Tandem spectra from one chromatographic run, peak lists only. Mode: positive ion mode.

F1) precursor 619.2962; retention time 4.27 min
strong (>30%): 619.2945
medium (5-30%): 589.2801
weak (<5%): 563.2263 533.2360 533.2070 507.1608 417.2267 361.1727 361.1533 339.2495 117.0094

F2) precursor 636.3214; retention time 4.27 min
strong (>30%): 619.2938
medium (5-30%): 636.3251 589.2838
weak (<5%): 563.2377

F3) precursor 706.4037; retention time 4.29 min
strong (>30%): 706.4031
medium (5-30%): 689.5264 648.5222 88.1120
weak (<5%): 689.4208 689.3856 669.4862 428.2762 427.2836 413.2628 302.1521 302.1349 184.0754 129.1013

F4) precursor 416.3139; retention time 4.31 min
strong (>30%): 416.3147 343.2279
medium (5-30%): 399.3421 287.1635 249.1845 247.2080 193.1206 191.1417 135.0789 107.0483 88.1124
weak (<5%): 398.2971 175.1124 119.0867

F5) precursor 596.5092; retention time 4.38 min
strong (>30%): 596.5113 579.4936 561.4882
medium (5-30%): 543.4770 525.4723 515.4812
weak (<5%): 403.3613 385.3640 327.2028 281.2462 279.2311 263.2351 245.2282 133.0871

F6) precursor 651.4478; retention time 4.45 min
strong (>30%): 634.4155 416.2578 219.1744 198.0885
medium (5-30%): 634.5154 634.3799 605.3869 542.4775 372.3275 314.2757 261.1092 220.0828 184.0722 130.0244

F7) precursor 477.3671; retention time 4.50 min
strong (>30%): 417.1579 335.1780
medium (5-30%): 477.3700 436.3116 361.0961 305.0317 279.1145 271.2057 223.0515 215.1429
weak (<5%): 376.2924 243.1743 213.1619 59.0615

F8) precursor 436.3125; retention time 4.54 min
strong (>30%): 436.3116 419.1649
medium (5-30%): 419.3150 376.2902
weak (<5%): 418.1602 417.8382 363.1045 293.1824 149.0238

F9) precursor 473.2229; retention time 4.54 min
strong (>30%): 473.2231 417.1602
medium (5-30%): 361.0981 305.0344 229.0027 210.9917 165.0307 147.0200
weak (<5%): 387.1501 159.0200 147.1164 117.0098

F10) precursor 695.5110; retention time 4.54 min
strong (>30%): 695.5121
medium (5-30%): 636.4395 580.5389 512.4427
weak (<5%): 693.2825 640.1331 472.4596

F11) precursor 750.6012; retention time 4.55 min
strong (>30%): 750.6000 413.2656
weak (<5%): 688.7486 411.9690 129.0983

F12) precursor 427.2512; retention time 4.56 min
strong (>30%): 427.2523
medium (5-30%): 247.0610 178.9991 164.9867
weak (<5%): 410.4086 410.3813 320.9251 261.0773 194.9927 192.9843 180.9706 118.9940 105.0267 88.1138

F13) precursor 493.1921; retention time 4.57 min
strong (>30%): 493.1891
medium (5-30%): 223.0522 102.1286
weak (<5%): 476.3203 437.1263 433.1576 420.2831 417.1672 335.1765 279.1122 241.0679 159.0784 147.1142 103.1315

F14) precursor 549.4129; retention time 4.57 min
strong (>30%): 549.4103 489.2451 317.1065
medium (5-30%): 532.3039 513.7554 489.3034 489.1914 377.0902 283.2031 183.1207 133.1021
weak (<5%): 397.2911 279.2221 159.1147

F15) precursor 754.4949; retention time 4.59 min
strong (>30%): 417.1608
medium (5-30%): 752.0331 698.1905 696.5449 694.3652 672.5186 637.4560 621.2974 414.2654 338.3496 338.3303 132.1380 59.0618
weak (<5%): 696.4927

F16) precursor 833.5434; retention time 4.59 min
strong (>30%): 417.1599
medium (5-30%): 815.5822 770.5107 704.4090 704.3777 648.3196 592.2728 491.4675 219.1746
weak (<5%): 592.2440 542.2774 509.4711 486.2160 163.1089

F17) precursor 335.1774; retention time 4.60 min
strong (>30%): 335.1790 271.2085
medium (5-30%): 283.1369 281.1291 279.1155 274.9694 256.9627 243.1759 223.0531 215.1459 193.0400
weak (<5%): 269.1818 149.0214 128.9522

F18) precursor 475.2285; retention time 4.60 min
strong (>30%): 475.2260 419.1660
medium (5-30%): 418.1621 417.1624 363.1057 361.1035 147.0204
weak (<5%): 419.2534 362.1094 335.1697 305.0339 229.0006 148.0245 147.1160

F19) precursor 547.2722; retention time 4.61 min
strong (>30%): 547.2712
medium (5-30%): 530.4088 530.3843 530.3356 529.4600 512.4302
weak (<5%): 129.0980 59.0611

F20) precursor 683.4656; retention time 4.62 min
strong (>30%): 623.3185
medium (5-30%): 622.3132 567.2546 566.2493 511.1907 510.1832
weak (<5%): 643.2988 624.4434 621.3099 509.1864 455.1264 454.1297 337.1823 336.1807

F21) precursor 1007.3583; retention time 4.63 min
strong (>30%): 951.2894 947.2220 945.2328 622.3185 621.3315 387.3278
medium (5-30%): 947.2408 945.3521 945.2740 674.8211 643.3280 623.2885 387.1694 386.3506

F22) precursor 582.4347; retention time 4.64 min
strong (>30%): 565.4140 565.2509 431.3428
medium (5-30%): 582.4399 509.1873 453.1211 413.3257 279.1123 223.0515
weak (<5%): 547.4888 397.0484 271.2096 267.2654 129.0521

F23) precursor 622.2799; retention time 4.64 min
strong (>30%): 566.2516 510.1891 509.1850 454.1266
medium (5-30%): 565.2485 453.1229 336.1804 335.1771 280.1176 279.1143 272.2086 271.2052 224.0548 223.0515

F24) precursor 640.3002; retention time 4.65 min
strong (>30%): 623.3169
medium (5-30%): 622.3162 567.2549 566.2525 511.1918 510.1890 455.1298
weak (<5%): 509.1847 454.1267 337.1837 336.1811 335.1766 280.1178 223.0520

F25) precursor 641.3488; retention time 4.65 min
strong (>30%): 624.3207
medium (5-30%): 641.3472 623.3190 568.2579 567.2542 512.1952 511.1921
weak (<5%): 510.1885 456.1319 455.1263

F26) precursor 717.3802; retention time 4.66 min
strong (>30%): 717.3762 184.0733 97.0756
weak (<5%): 699.5693 643.2887 622.3137 621.2834 98.9807

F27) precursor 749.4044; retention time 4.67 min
strong (>30%): 749.4135 129.1021
medium (5-30%): 643.3063 643.2830 621.3065 184.0751 87.0563
weak (<5%): 719.2814 643.2511 622.3051 565.2398 509.1790 279.1136 129.0564

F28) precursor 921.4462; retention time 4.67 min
strong (>30%): 921.4434 643.2921
medium (5-30%): 301.1401

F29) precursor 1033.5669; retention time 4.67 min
strong (>30%): 1033.5709 643.2914 413.2658

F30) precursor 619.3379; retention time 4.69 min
strong (>30%): 602.3443 602.3235 509.1860 335.1776

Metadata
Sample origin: Homo sapiens
Sample: material: plasma; method: reversed-phase LC-MS QTOF positive mode; neuropathy: Neuropathy; clinical group: Pre-diabetic
Project: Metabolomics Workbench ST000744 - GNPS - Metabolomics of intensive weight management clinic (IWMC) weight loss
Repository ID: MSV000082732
